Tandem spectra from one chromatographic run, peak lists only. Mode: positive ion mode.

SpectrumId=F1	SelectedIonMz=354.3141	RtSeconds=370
m/e | rel_int
197.0214 | 531
198.0116 | 914
211.2404 | 574
218.9081 | 531
252.2874 | 786
273.0276 | 957
283.9111 | 765
288.9199 | 617
295.1236 | 489
313.1678 | 786
317.2173 | 680
322.2603 | 298
331.2991 | 765
332.3059 | 999
352.1759 | 617
354.3156 | 786

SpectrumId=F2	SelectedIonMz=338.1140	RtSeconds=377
m/e | rel_int
104.9694 | 304
158.9663 | 232
159.0943 | 239
193.1162 | 290
197.0246 | 130
208.8582 | 145
219.1118 | 203
271.1371 | 543
271.1863 | 152
311.1711 | 347
313.2037 | 239
335.8134 | 101
338.1099 | 999

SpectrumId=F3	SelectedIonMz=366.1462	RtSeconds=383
m/e | rel_int
105.0344 | 143
130.8723 | 239
131.0796 | 157
135.1046 | 106
198.0900 | 207
206.9206 | 161
243.0971 | 157
246.9572 | 138
255.9996 | 184
264.9939 | 138
281.8890 | 46
292.3094 | 138
318.8605 | 138
327.2349 | 166
332.1389 | 170
349.2907 | 115
359.9876 | 92
361.3900 | 198
366.1421 | 999

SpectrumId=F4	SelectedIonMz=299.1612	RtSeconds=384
m/e | rel_int
123.1173 | 190
133.9852 | 177
135.0494 | 158
155.1871 | 195
161.8271 | 70
163.1541 | 163
185.0753 | 237
206.9267 | 177
209.9439 | 153
220.0023 | 181
227.2675 | 98
231.0548 | 190
243.0851 | 88
251.2424 | 190
257.1478 | 209
257.2500 | 335
258.2437 | 218
275.0708 | 158
276.2638 | 135
278.0564 | 116
279.2192 | 205
289.1504 | 251
291.3273 | 181
297.1688 | 79
297.2717 | 190
299.1607 | 999

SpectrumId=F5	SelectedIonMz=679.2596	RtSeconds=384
m/e | rel_int
128.9556 | 165
143.8384 | 236
234.0748 | 213
246.9827 | 296
270.9666 | 260
336.8096 | 136
337.1089 | 999
338.1090 | 438
338.1588 | 83
338.6751 | 142
338.9792 | 154
365.1407 | 845
366.1328 | 207
366.6729 | 71
394.8841 | 171
421.1742 | 71
434.8818 | 207
507.8779 | 118
608.8435 | 89
612.8526 | 225
626.8212 | 171
632.8001 | 284
633.7267 | 260
677.3469 | 236
677.4297 | 201
679.2545 | 230

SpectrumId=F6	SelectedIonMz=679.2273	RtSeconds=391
m/e | rel_int
189.0742 | 171
207.1328 | 120
226.9476 | 120
277.1343 | 146
292.3607 | 157
311.9400 | 241
325.1001 | 160
335.2100 | 150
337.1063 | 438
338.9643 | 131
342.8708 | 150
351.9073 | 193
361.8181 | 128
362.9207 | 153
365.1350 | 999
366.1415 | 354
368.1415 | 153
414.7612 | 244
471.1666 | 142
473.0694 | 150
474.9501 | 153
509.8801 | 171
523.8984 | 128
565.7722 | 179
584.8193 | 131
589.3186 | 131
625.6802 | 200
676.9633 | 146

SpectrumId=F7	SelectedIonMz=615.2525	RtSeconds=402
m/e | rel_int
160.9976 | 145
243.9514 | 86
245.0812 | 91
268.9616 | 103
301.1377 | 79
302.1420 | 113
313.7176 | 64
325.9762 | 84
335.1858 | 125
337.1030 | 999
338.1033 | 352
339.1166 | 217
351.3324 | 42
363.0987 | 79
365.1268 | 69
366.1429 | 62
378.1218 | 106
422.8911 | 125
456.7705 | 69
481.9285 | 81
595.1938 | 103
612.3544 | 57

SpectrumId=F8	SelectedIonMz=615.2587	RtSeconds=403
m/e | rel_int
128.9509 | 227
194.0241 | 251
226.9493 | 203
247.8276 | 106
270.0660 | 121
277.1407 | 169
278.9794 | 77
301.1445 | 246
334.8250 | 159
336.2907 | 236
337.0576 | 140
337.1001 | 999
338.1051 | 256
365.1343 | 208
409.2303 | 169
418.4577 | 116
477.0123 | 227
487.1375 | 179
500.1782 | 111
547.3939 | 145
547.6966 | 43
555.1888 | 130
577.0952 | 203

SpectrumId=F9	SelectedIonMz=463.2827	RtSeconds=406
m/e | rel_int
133.0766 | 213
148.8535 | 35
154.0139 | 260
174.1664 | 112
277.1740 | 230
286.0852 | 396
333.7117 | 225
425.1125 | 154
433.8568 | 154
435.2219 | 266
443.7545 | 177
459.9964 | 225
461.3078 | 207
461.7782 | 154
463.2825 | 999

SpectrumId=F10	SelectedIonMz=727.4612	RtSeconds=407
m/e | rel_int
226.9614 | 154
228.1233 | 191
232.0450 | 259
273.7585 | 117
337.1052 | 210
366.1393 | 265
391.1946 | 142
437.7211 | 37
460.8208 | 111
464.2752 | 160
502.6834 | 191
505.7180 | 259
520.6508 | 191
528.1757 | 179
529.4298 | 308
536.8471 | 55
578.4832 | 123
618.5615 | 154
641.3391 | 401
659.3992 | 185
678.2067 | 364
685.6755 | 74
719.5646 | 62
724.5116 | 179
724.8920 | 253
727.4669 | 999

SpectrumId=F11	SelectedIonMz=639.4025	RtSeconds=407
m/e | rel_int
127.0774 | 430
171.0595 | 341
184.1072 | 439
200.1095 | 300
218.9613 | 341
233.0952 | 398
294.9392 | 146
304.1432 | 227
318.8432 | 317
347.1667 | 252
365.1308 | 341
368.4051 | 292
375.2132 | 300
528.2260 | 292
553.2915 | 341
555.3346 | 227
610.8387 | 179
632.5795 | 219
637.3190 | 146
639.4042 | 999

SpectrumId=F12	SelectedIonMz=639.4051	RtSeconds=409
m/e | rel_int
98.0342 | 120
127.0325 | 165
186.0766 | 157
192.9113 | 131
226.9507 | 153
259.1110 | 165
276.1114 | 146
331.1712 | 109
333.1811 | 131
365.1257 | 157
375.1862 | 94
375.2132 | 131
388.3417 | 135
391.1945 | 112
435.1721 | 109
467.8027 | 135
468.0610 | 112
513.2563 | 105
514.3706 | 135
514.4248 | 116
523.1105 | 97
553.3116 | 247
554.2982 | 138
567.3212 | 90
596.2822 | 105
630.2138 | 97
637.0073 | 146
639.4066 | 999

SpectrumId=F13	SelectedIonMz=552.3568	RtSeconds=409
m/e | rel_int
156.0759 | 568
227.0753 | 465
283.1472 | 511
286.9106 | 318
298.8831 | 420
304.1328 | 579
331.2004 | 170
335.2187 | 613
338.1110 | 738
346.8625 | 341
352.8936 | 295
372.8728 | 375
376.1892 | 409
395.8336 | 318
398.0424 | 386
417.1358 | 375
461.0643 | 136
465.2405 | 465
467.2174 | 227
492.9934 | 511
552.3588 | 999

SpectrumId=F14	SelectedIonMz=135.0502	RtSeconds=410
m/e | rel_int
78.4623 | 295
94.8155 | 311
100.2938 | 156
119.0570 | 172
135.0527 | 999

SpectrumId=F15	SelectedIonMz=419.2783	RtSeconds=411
m/e | rel_int
154.0981 | 179
201.0483 | 25
282.9064 | 166
337.0947 | 158
357.1542 | 187
377.2133 | 133
394.8882 | 166
419.2754 | 999

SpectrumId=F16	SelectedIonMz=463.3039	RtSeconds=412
m/e | rel_int
85.0953 | 119
141.9729 | 73
171.1380 | 69
186.1245 | 178
211.9962 | 122
259.2872 | 46
317.1181 | 105
353.3124 | 178
361.2579 | 46
362.8219 | 43
367.0194 | 152
369.8465 | 99
370.0149 | 115
389.3385 | 66
394.1721 | 102
415.2841 | 69
443.0504 | 145
461.2949 | 99
463.3027 | 999

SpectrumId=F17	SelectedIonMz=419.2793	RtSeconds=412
m/e | rel_int
128.0417 | 167
203.8744 | 131
216.0991 | 50
297.2097 | 235
324.0565 | 27
335.3425 | 149
350.8811 | 149
351.0340 | 181
403.1972 | 140
405.9274 | 122
417.2169 | 113
417.3836 | 176
419.2758 | 999

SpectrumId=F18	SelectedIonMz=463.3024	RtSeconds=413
m/e | rel_int
143.0277 | 116
196.2399 | 75
234.0958 | 129
281.0976 | 63
285.7451 | 70
301.1305 | 85
302.8322 | 61
319.6998 | 102
325.0854 | 61
330.9031 | 51
331.2109 | 82
337.1561 | 143
345.7806 | 56
352.8820 | 68
356.7737 | 158
377.1936 | 124
379.1478 | 82
410.6768 | 104
411.4920 | 129
415.2797 | 58
418.3680 | 109
437.9954 | 56
440.2267 | 85
451.0880 | 97
460.1411 | 82
461.3630 | 107
461.7436 | 49
463.3012 | 999

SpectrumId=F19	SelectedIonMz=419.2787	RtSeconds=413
m/e | rel_int
135.0491 | 85
142.0629 | 100
175.8276 | 102
238.0498 | 48
253.7404 | 25
281.9124 | 64
289.1059 | 68
311.9291 | 99
350.1617 | 77
378.6558 | 72
395.0575 | 81
417.2736 | 95
419.2765 | 999

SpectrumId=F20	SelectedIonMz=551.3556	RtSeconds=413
m/e | rel_int
199.0913 | 290
215.0936 | 133
227.1321 | 228
267.1692 | 166
270.2851 | 157
287.1497 | 181
314.2852 | 143
320.8503 | 238
341.9496 | 128
354.3867 | 76
397.0737 | 114
414.4932 | 185
462.5052 | 200
465.2787 | 224
466.2538 | 143
492.3921 | 119
503.8169 | 95
519.4518 | 205
523.6381 | 100
528.9941 | 171
531.2029 | 133
551.3511 | 999

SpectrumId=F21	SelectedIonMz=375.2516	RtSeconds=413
m/e | rel_int
85.9529 | 17
189.8877 | 66
190.0194 | 52
206.1741 | 64
223.0472 | 87
311.1913 | 156
313.2029 | 87
340.9345 | 84
349.8526 | 72
356.2813 | 90
370.7424 | 113
373.1569 | 92
375.2522 | 999

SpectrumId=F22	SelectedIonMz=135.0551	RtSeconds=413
m/e | rel_int
116.9530 | 755
121.0872 | 999

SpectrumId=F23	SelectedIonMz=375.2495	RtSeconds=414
m/e | rel_int
169.1340 | 96
189.1839 | 41
340.9537 | 113
375.2496 | 999

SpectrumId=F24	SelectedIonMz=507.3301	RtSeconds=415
m/e | rel_int
111.0397 | 211
186.1927 | 211
249.1521 | 194
259.1113 | 126
306.8814 | 117
325.6785 | 126
382.1504 | 27
392.8738 | 135
444.8922 | 166
475.3020 | 171
501.3683 | 27
507.3278 | 999

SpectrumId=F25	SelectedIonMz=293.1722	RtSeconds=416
m/e | rel_int
99.0459 | 49
101.0086 | 88
111.1194 | 83
147.8839 | 66
157.8589 | 96
158.9662 | 64
160.1377 | 64
162.0526 | 124
167.0361 | 88
167.1390 | 49
181.0498 | 105
187.9157 | 77
199.0972 | 64
200.0532 | 94
205.0157 | 137
205.0385 | 45
207.9300 | 94
221.0723 | 60
233.1531 | 79
237.1115 | 98
274.2165 | 107
276.1579 | 68
291.0793 | 51
291.1615 | 79
291.2288 | 83
293.1727 | 999

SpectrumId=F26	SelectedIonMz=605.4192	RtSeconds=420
m/e | rel_int
226.9525 | 754
265.2212 | 226
289.1334 | 245
318.8539 | 603
337.1040 | 999
364.0363 | 547
379.9083 | 565
404.9178 | 509
419.1546 | 754
450.1844 | 622
469.0737 | 320
494.4707 | 528
517.3906 | 320
534.9213 | 490
585.1564 | 490

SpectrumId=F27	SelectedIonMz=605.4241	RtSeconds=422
m/e | rel_int
191.9644 | 229
210.1805 | 287
226.9541 | 270
319.0567 | 221
338.1077 | 303
342.9558 | 49
365.1363 | 344
366.1358 | 360
398.2334 | 377
446.7579 | 205
471.1065 | 123
562.1379 | 180
569.3242 | 254
570.6689 | 385
602.4369 | 221
605.4255 | 999

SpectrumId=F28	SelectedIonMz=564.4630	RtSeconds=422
m/e | rel_int
158.9662 | 315
188.1041 | 346
235.1310 | 322
272.9163 | 283
288.9305 | 236
294.9375 | 378
362.9134 | 268
365.1273 | 275
366.1396 | 448
462.8614 | 236
494.1436 | 268
561.3806 | 999
562.1332 | 189
562.4012 | 150
562.4117 | 252
562.5297 | 252

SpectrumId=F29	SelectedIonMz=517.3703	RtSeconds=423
m/e | rel_int
154.1251 | 254
162.9125 | 288
270.9204 | 279
326.8895 | 296
337.1125 | 254
363.3111 | 245
415.6938 | 288
418.9343 | 262
439.0752 | 51
464.8241 | 305
476.3476 | 102
482.7371 | 305
484.0324 | 245
496.8499 | 271
515.3414 | 288
515.5086 | 398
517.3756 | 999

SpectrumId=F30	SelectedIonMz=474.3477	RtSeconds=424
m/e | rel_int
129.0436 | 195
131.0934 | 480
201.9974 | 376
220.1969 | 78
387.8867 | 441
403.1412 | 208
413.2464 | 584
416.3474 | 259
450.8685 | 259
456.2220 | 415
456.4175 | 402
464.9013 | 324
471.3392 | 428
472.1432 | 311
472.3206 | 571
474.3456 | 999

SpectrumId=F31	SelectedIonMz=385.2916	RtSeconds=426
m/e | rel_int
111.8801 | 90
183.9235 | 145
205.7629 | 156
273.1528 | 127
340.2003 | 152
379.4001 | 232
383.0687 | 101
383.3375 | 105
385.2910 | 999

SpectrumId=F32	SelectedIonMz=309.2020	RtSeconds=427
m/e | rel_int
120.0798 | 763
184.9074 | 781
205.0926 | 708
249.1738 | 636
264.2107 | 436
280.9912 | 581
293.1474 | 999

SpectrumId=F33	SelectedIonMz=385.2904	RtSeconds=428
m/e | rel_int
158.8632 | 132
225.0733 | 69
299.1964 | 157
383.1817 | 108
383.3298 | 230
385.2876 | 999

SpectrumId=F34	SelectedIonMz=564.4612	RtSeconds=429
m/e | rel_int
133.0995 | 633
203.1078 | 193
219.8869 | 233
226.2542 | 253
226.9459 | 200
239.1137 | 200
256.9018 | 140
265.1367 | 273
271.2776 | 280
288.9166 | 300
294.8707 | 253
294.9438 | 286
305.1749 | 266
325.2292 | 113
337.0979 | 180
362.9294 | 300
396.2455 | 200
422.8911 | 286
424.2634 | 226
430.1832 | 220
434.5038 | 293
499.1595 | 133
517.2816 | 266
543.5173 | 320
559.5542 | 260
561.3541 | 186
562.3968 | 280
564.4610 | 999

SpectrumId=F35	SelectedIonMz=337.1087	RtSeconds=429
m/e | rel_int
151.8406 | 72
194.0962 | 104
210.7722 | 164
226.1195 | 176
281.1145 | 240
334.0898 | 108
335.1530 | 136
335.2076 | 140
335.2368 | 184
337.1040 | 999

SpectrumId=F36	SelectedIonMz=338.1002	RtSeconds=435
m/e | rel_int
97.0692 | 705
118.9962 | 823
183.0368 | 999
206.0660 | 725
220.9925 | 549
287.2955 | 431
289.1066 | 588
297.8762 | 901
317.1328 | 823
321.6895 | 784
336.1855 | 568
336.2184 | 568
336.3242 | 725

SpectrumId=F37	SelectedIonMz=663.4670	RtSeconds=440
m/e | rel_int
190.9291 | 194
226.9648 | 208
252.8858 | 156
269.8704 | 156
309.1311 | 142
319.1814 | 199
320.2490 | 170
324.9391 | 151
337.1014 | 199
348.1915 | 223
354.0842 | 256
362.9184 | 223
365.1417 | 185
366.0066 | 194
370.2071 | 194
371.2112 | 128
376.1281 | 142
381.3300 | 137
407.2527 | 175
419.3345 | 128
421.2359 | 118
441.8707 | 199
444.8420 | 137
481.1957 | 175
525.1117 | 204
596.2200 | 156
661.4677 | 199
663.4722 | 999

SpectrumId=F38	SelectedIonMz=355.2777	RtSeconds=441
m/e | rel_int
101.0407 | 311
179.0920 | 274
217.0808 | 259
220.9334 | 326
274.7114 | 400
295.2809 | 318
313.2038 | 192
313.2878 | 340
314.3108 | 422
331.2996 | 999
332.2885 | 303
333.3088 | 252
353.2346 | 348
353.2680 | 296
353.3356 | 200
355.2799 | 888

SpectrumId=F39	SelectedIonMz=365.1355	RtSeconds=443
m/e | rel_int
158.9656 | 31
181.8059 | 35
202.9241 | 38
213.2128 | 21
218.2115 | 27
224.7575 | 25
226.9534 | 134
251.1325 | 20
264.9334 | 20
273.7723 | 22
278.8773 | 27
282.8801 | 27
284.7612 | 30
295.7849 | 25
295.9492 | 27
326.3114 | 29
330.9153 | 29
335.1285 | 37
339.1484 | 24
341.1564 | 23
344.9497 | 29
351.8036 | 25
362.2432 | 24
363.1975 | 25
363.2222 | 26
363.2360 | 25
363.2933 | 27
365.1362 | 999

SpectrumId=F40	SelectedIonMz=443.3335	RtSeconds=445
m/e | rel_int
158.9641 | 251
184.8917 | 259
227.1241 | 230
286.3455 | 43
286.9149 | 158
301.0696 | 323
302.1550 | 230
304.2379 | 172
333.2657 | 151
351.1956 | 194
375.3108 | 201
441.3318 | 187
441.3749 | 266
441.4698 | 172
443.3317 | 999

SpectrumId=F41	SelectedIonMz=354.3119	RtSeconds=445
m/e | rel_int
77.9626 | 999
131.0824 | 647
208.0080 | 592
262.1290 | 629
285.0771 | 111
288.9312 | 647
295.2777 | 629
313.2888 | 518
329.2809 | 721
330.4087 | 666
331.3003 | 795
331.7704 | 629
332.1729 | 277
334.3130 | 259

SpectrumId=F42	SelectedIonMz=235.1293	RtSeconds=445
m/e | rel_int
128.0624 | 398
136.0740 | 398
185.7832 | 356
212.8905 | 203
233.0759 | 677
233.1506 | 305
235.1325 | 999

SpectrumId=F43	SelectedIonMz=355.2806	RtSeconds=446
m/e | rel_int
119.9186 | 142
135.1096 | 227
188.1287 | 151
188.1861 | 109
195.2073 | 223
237.1423 | 237
238.9357 | 147
287.1336 | 246
288.9202 | 194
293.7547 | 194
295.2781 | 156
313.3164 | 180
314.2984 | 156
318.1083 | 275
319.2560 | 199
331.2842 | 85
331.3132 | 161
332.3005 | 336
333.2979 | 137
336.2987 | 232
353.2943 | 118
355.2828 | 999

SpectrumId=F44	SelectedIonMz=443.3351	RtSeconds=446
m/e | rel_int
125.0084 | 154
131.1004 | 200
213.0121 | 188
226.9603 | 285
231.0913 | 63
249.8218 | 166
295.1755 | 228
322.8400 | 234
323.2729 | 177
413.2512 | 166
441.0676 | 183
443.3344 | 999

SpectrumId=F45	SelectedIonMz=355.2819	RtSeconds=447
m/e | rel_int
87.9501 | 31
111.1321 | 45
127.0910 | 40
129.0687 | 39
133.1021 | 42
148.0898 | 40
191.1436 | 31
195.2045 | 42
224.0893 | 38
243.9426 | 44
262.8218 | 36
267.8176 | 32
270.9733 | 29
288.9119 | 52
288.9882 | 39
293.1342 | 41
295.2794 | 36
307.1221 | 33
307.1814 | 29
313.2970 | 57
313.7252 | 35
314.3019 | 35
323.9639 | 35
331.3008 | 116
332.3029 | 89
350.2072 | 53
353.2805 | 35
355.2811 | 999

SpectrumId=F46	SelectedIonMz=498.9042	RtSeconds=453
m/e | rel_int
158.9634 | 676
185.0453 | 535
203.0566 | 577
226.9469 | 999
237.1049 | 492
243.1002 | 450
261.0977 | 506
294.9405 | 478
314.8465 | 506
316.8875 | 535
360.9172 | 591
362.9347 | 957
363.9219 | 605
365.1379 | 422
385.2607 | 577
387.1656 | 422
388.4002 | 506
390.3364 | 492
402.7934 | 422
422.4366 | 676
463.3873 | 436
467.2987 | 718
470.8723 | 436
473.2204 | 619
496.3929 | 535
497.2815 | 535
497.3776 | 520
498.9058 | 492

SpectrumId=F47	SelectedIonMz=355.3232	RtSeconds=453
m/e | rel_int
96.9650 | 375
97.0454 | 385
113.0769 | 364
171.1248 | 260
241.1429 | 354
286.9609 | 333
288.9156 | 219
296.2975 | 520
305.7521 | 479
313.2734 | 146
313.3001 | 375
314.2923 | 437
325.9113 | 323
331.3035 | 999
332.3130 | 437
353.0653 | 406
353.1476 | 416
353.2695 | 479
355.3240 | 770

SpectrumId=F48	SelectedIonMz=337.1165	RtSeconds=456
m/e | rel_int
122.0883 | 626
128.0623 | 626
149.1308 | 626
149.9973 | 418
238.0659 | 716
241.2426 | 999
289.1101 | 657
304.7689 | 537
335.2247 | 626

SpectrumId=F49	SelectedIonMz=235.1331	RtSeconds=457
m/e | rel_int
135.0495 | 365
189.9980 | 254
219.2091 | 365
222.8963 | 238
233.0774 | 79
233.1412 | 214
235.1321 | 999

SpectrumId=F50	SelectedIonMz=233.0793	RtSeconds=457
m/e | rel_int
151.0938 | 214
220.1797 | 999

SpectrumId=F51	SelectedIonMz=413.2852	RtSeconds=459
m/e | rel_int
129.0528 | 250
221.7771 | 34
278.9000 | 233
304.2579 | 131
352.1689 | 238
371.2146 | 221
409.0214 | 187
411.2020 | 233
411.3958 | 182
413.2890 | 999

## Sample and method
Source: Homo sapiens
Acquired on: maXis
Material: skin swab
Title: 3D molecular analysis of skin surface -man -Woman. MS/MS Data
MassIVE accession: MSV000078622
